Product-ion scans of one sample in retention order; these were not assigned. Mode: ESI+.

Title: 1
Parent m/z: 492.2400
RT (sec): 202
136.075   100
265.086   81
350.166   81
130.111   61
212.104   59
398.699   46
422.086   43
120.079   41
181.097   41
278.202   41

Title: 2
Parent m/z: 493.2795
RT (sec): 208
493.280   100
229.206   27
200.137   24
157.132   23
265.149   22
267.103   21
187.148   20
296.127   20
464.252   19
265.080   19

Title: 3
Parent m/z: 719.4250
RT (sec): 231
229.152   100
215.134   22
283.211   22
244.169   19
454.267   18
426.270   18
298.162   18
330.278   17
147.076   17
390.184   17

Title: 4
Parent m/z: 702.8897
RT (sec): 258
187.107   100
201.119   14
244.129   11
372.737   10
227.103   10
228.131   10
419.273   10
674.174   9
216.095   9
560.285   9

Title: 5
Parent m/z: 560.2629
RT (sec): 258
560.263   100
126.018   35
120.080   34
189.131   31
129.103   31
232.127   26
136.076   25
200.159   25
332.195   25
110.072   24

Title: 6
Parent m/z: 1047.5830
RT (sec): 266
480.277   100
478.263   37
538.281   34
496.269   31
498.283   29
514.283   29
481.277   28
532.291   21
462.264   14
539.277   14

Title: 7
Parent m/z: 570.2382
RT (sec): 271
570.243   100
147.115   35
554.246   21
552.226   18
79.057   17
81.049   17
269.110   17
316.265   16
126.021   15
179.002   15

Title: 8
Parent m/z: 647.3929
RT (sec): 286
462.265   100
463.270   73
319.240   25
338.268   23
337.252   23
555.249   22
498.288   20
464.273   17
480.278   17
126.022   16

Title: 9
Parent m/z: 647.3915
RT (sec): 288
462.264   100
555.246   41
554.247   41
337.257   35
126.022   28
352.165   27
227.150   23
463.278   22
480.281   20
84.079   19

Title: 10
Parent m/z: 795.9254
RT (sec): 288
462.268   100
538.280   74
480.276   62
498.286   58
539.279   34
463.269   27
481.278   25
499.292   24
517.295   21
396.250   17

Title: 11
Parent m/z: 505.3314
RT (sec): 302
505.330   100
368.104   15
403.740   15
86.098   14
284.192   14
110.072   13
178.093   12
306.889   12
356.151   11
421.274   11

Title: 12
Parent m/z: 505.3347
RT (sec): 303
505.330   100
391.088   14
110.072   14
161.131   13
491.169   12
375.152   12
213.113   12
130.997   11
296.213   11
350.167   11

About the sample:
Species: Mus musculus
MS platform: maXis
Health: healthy
Genotype: germ free
Extract: ethanol-water (9:1)
Sex: female
Method: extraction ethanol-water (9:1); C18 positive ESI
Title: 3D Germ Free and Specific Pathogen Free Mice
